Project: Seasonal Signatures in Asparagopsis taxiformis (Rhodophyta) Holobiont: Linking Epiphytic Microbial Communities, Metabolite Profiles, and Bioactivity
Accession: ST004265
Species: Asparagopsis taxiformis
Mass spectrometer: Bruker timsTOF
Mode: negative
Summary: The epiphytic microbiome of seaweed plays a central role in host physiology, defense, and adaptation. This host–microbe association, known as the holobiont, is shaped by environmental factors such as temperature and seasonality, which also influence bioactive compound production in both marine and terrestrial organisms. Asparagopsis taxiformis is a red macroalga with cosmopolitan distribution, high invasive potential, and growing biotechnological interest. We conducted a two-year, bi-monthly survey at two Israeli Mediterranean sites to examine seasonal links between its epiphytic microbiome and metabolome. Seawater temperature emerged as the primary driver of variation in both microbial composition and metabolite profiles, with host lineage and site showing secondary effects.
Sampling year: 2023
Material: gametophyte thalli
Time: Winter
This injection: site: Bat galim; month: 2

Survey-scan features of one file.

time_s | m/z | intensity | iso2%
594 | 640.304 | 1.3e4 | -
594 | 417.323 | 1.1e4 | -
594 | 735.368 | 6.6e3 | -
594 | 733.369 | 6.3e3 | -
594 | 612.275 | 5.7e3 | -
596 | 686.310 | 2.3e5 | 6
596 | 700.325 | 8.8e4 | 5
596 | 516.289 | 1.4e4 | -
596 | 496.283 | 6.9e3 | -
596 | 476.276 | 6.5e3 | -
596 | 391.022 | 5.9e3 | -
598 | 283.265 | 6.2e5 | 2
598 | 613.561 | 1.5e4 | -
598 | 676.279 | 8.2e3 | 41
601 | 443.296 | 5.4e4 | -
601 | 365.343 | 6.0e3 | -
604 | 309.281 | 2.4e4 | -
604 | 353.217 | 1.1e4 | -
608 | 445.369 | 1.0e4 | -
611 | 451.294 | 9.3e3 | -
611 | 545.459 | 7.9e3 | -
611 | 507.406 | 7.1e3 | -
611 | 405.287 | 5.7e3 | -
614 | 720.296 | 6.1e3 | -
618 | 389.310 | 1.4e5 | 6
618 | 423.422 | 8.0e3 | -
620 | 375.294 | 8.5e4 | 6
620 | 311.296 | 1.2e4 | -
621 | 697.408 | 1.3e4 | -
623 | 459.328 | 1.3e4 | -
623 | 367.359 | 1.2e4 | -
625 | 367.232 | 1.0e4 | -
628 | 686.310 | 9.6e4 | -
628 | 700.325 | 3.8e4 | 7
630 | 297.281 | 6.6e3 | -
632 | 697.527 | 1.2e4 | -
632 | 711.543 | 8.9e3 | -
632 | 687.498 | 6.7e3 | -
634 | 329.289 | 1.1e5 | 5
635 | 668.319 | 1.5e4 | -
635 | 522.393 | 9.8e3 | -
635 | 682.334 | 5.7e3 | -
637 | 727.419 | 6.6e3 | -
639 | 365.286 | 2.5e5 | 4
639 | 411.291 | 5.2e4 | 6
641 | 425.307 | 1.4e4 | -
641 | 823.558 | 6.7e3 | -
641 | 720.297 | 6.2e3 | -
641 | 837.575 | 5.7e3 | -
643 | 943.139 | 1.1e5 | 69
643 | 941.141 | 6.8e4 | -
643 | 112.986 | 2.4e4 | -
643 | 695.428 | 2.1e4 | 16
643 | 939.142 | 1.7e4 | -
643 | 326.271 | 1.2e4 | -
643 | 797.284 | 1.1e4 | -
643 | 623.454 | 6.9e3 | -
645 | 721.503 | 7.5e3 | -
647 | 519.391 | 2.7e5 | 13
647 | 654.303 | 3.5e4 | -
647 | 124.925 | 1.3e4 | -
647 | 542.169 | 1.2e4 | -
647 | 126.922 | 1.1e4 | -
647 | 162.983 | 1.1e4 | -
647 | 532.139 | 1.1e4 | -
647 | 707.490 | 9.1e3 | 17
647 | 496.163 | 8.5e3 | -
647 | 534.137 | 8.1e3 | -
647 | 381.248 | 5.5e3 | -
649 | 306.200 | 9.4e3 | -
651 | 713.439 | 3.1e4 | -
651 | 801.574 | 8.2e3 | -
652 | 336.328 | 2.0e5 | -
652 | 396.349 | 1.8e4 | -
652 | 547.423 | 6.6e3 | -
652 | 172.958 | 5.9e3 | -
652 | 232.925 | 5.9e3 | -
654 | 449.295 | 4.5e4 | -
654 | 618.485 | 4.0e4 | -
654 | 669.412 | 5.8e3 | -
656 | 484.307 | 2.0e4 | -
656 | 655.307 | 9.5e3 | -
656 | 380.715 | 8.4e3 | -
656 | 900.678 | 6.4e3 | -
658 | 462.360 | 8.1e4 | -
658 | 641.574 | 3.4e4 | 20
658 | 725.440 | 1.2e4 | -
658 | 611.330 | 1.0e4 | 25
658 | 578.270 | 1.0e4 | -
658 | 886.664 | 9.0e3 | 18
658 | 815.590 | 7.5e3 | -
658 | 840.658 | 7.1e3 | -
658 | 663.489 | 6.3e3 | -
660 | 718.316 | 1.5e6 | 6
660 | 704.300 | 1.4e6 | 5
660 | 312.292 | 4.2e5 | 2
660 | 694.271 | 3.2e5 | 36
660 | 473.386 | 2.4e5 | 11
660 | 533.407 | 1.4e5 | 14
660 | 687.579 | 1.4e5 | 22
